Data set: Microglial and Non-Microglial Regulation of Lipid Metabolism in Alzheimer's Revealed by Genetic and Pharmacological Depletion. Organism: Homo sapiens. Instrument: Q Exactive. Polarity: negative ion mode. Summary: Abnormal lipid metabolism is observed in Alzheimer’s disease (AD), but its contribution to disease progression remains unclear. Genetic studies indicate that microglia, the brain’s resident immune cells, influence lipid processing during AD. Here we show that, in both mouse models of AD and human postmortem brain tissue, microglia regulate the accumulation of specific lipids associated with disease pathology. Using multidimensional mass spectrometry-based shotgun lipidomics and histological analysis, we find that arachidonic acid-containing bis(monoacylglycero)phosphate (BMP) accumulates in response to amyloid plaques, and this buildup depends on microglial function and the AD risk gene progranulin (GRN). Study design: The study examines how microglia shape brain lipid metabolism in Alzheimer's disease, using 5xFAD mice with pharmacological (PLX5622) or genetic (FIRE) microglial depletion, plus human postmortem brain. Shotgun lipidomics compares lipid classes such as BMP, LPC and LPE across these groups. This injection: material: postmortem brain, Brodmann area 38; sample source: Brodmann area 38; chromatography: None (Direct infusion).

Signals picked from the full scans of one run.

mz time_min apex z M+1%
717.934 2.90 1.5e5 - -
710.440 2.90 1.1e5 - -
961.879 2.90 1.1e5 - -
709.937 2.90 3.9e5 - -
875.921 2.93 3.2e5 - -
942.918 2.93 2.7e5 - -
975.913 2.93 2.4e5 - -
958.912 2.93 2.4e5 1 48
808.923 2.93 2.2e5 - -
560.449 2.93 1.9e5 - -
792.547 2.93 1.7e5 - -
776.430 2.93 1.4e5 - -
778.895 2.93 1.0e5 - -
867.923 2.93 1.0e5 - -
759.933 2.94 2.7e5 - -
810.556 2.94 2.1e5 - -
793.431 2.94 1.6e5 - -
800.926 2.94 1.4e5 - -
992.411 2.94 1.2e5 1 69
559.468 2.94 1.1e5 - -
792.929 2.95 4.1e5 - -
850.922 2.96 1.2e5 - -
708.930 2.96 1.1e5 - -
943.419 2.96 1.1e5 - -
791.931 2.97 1.1e5 - -
858.919 2.99 2.5e5 - -
593.445 2.99 1.3e5 - -
926.419 3.00 1.2e5 - -
776.935 3.00 1.1e5 - -
992.914 3.01 2.5e5 - -
810.557 3.01 2.0e5 - -
959.415 3.01 1.2e5 - -
676.437 3.01 1.2e5 - -
909.418 3.01 1.1e5 2 122
925.917 3.02 3.5e5 - -
888.558 3.02 3.4e5 - -
859.926 3.02 1.8e5 - -
826.552 3.02 1.7e5 - -
991.908 3.02 1.6e5 - -
976.415 3.02 1.3e5 - -
710.966 3.09 1.2e5 - -
835.581 3.17 2.4e5 - -
810.556 3.17 1.9e5 - -
888.558 3.20 3.2e5 - -
916.844 3.23 1.7e5 - -
792.547 3.23 1.4e5 - -
850.547 3.24 3.0e5 - -
710.463 3.24 1.3e5 - -
824.655 3.24 1.1e5 - -
862.646 3.24 1.0e5 - -
792.546 3.30 1.2e5 - -
862.607 3.40 1.2e5 1 63
834.577 3.41 3.9e5 - -
792.547 3.41 1.5e5 1 64
843.427 3.45 1.1e5 - -
591.224 3.55 1.2e5 - -
748.469 3.56 8.9e5 - -
856.502 3.56 1.6e5 - -
810.557 3.57 2.1e5 - -
747.472 3.58 1.3e5 - -
564.274 3.60 3.3e5 - -
792.547 3.60 1.3e5 - -
700.410 3.61 1.3e5 - -
826.548 3.63 1.9e5 - -
810.555 3.65 1.8e5 - -
982.835 3.69 2.9e5 - -
888.557 3.72 3.5e5 - -
894.616 3.75 1.1e5 - -
722.464 3.78 1.0e5 - -
749.472 3.81 3.3e5 - -
868.596 3.87 1.3e5 - -
781.513 3.87 1.1e5 - -
792.548 3.93 1.5e5 - -
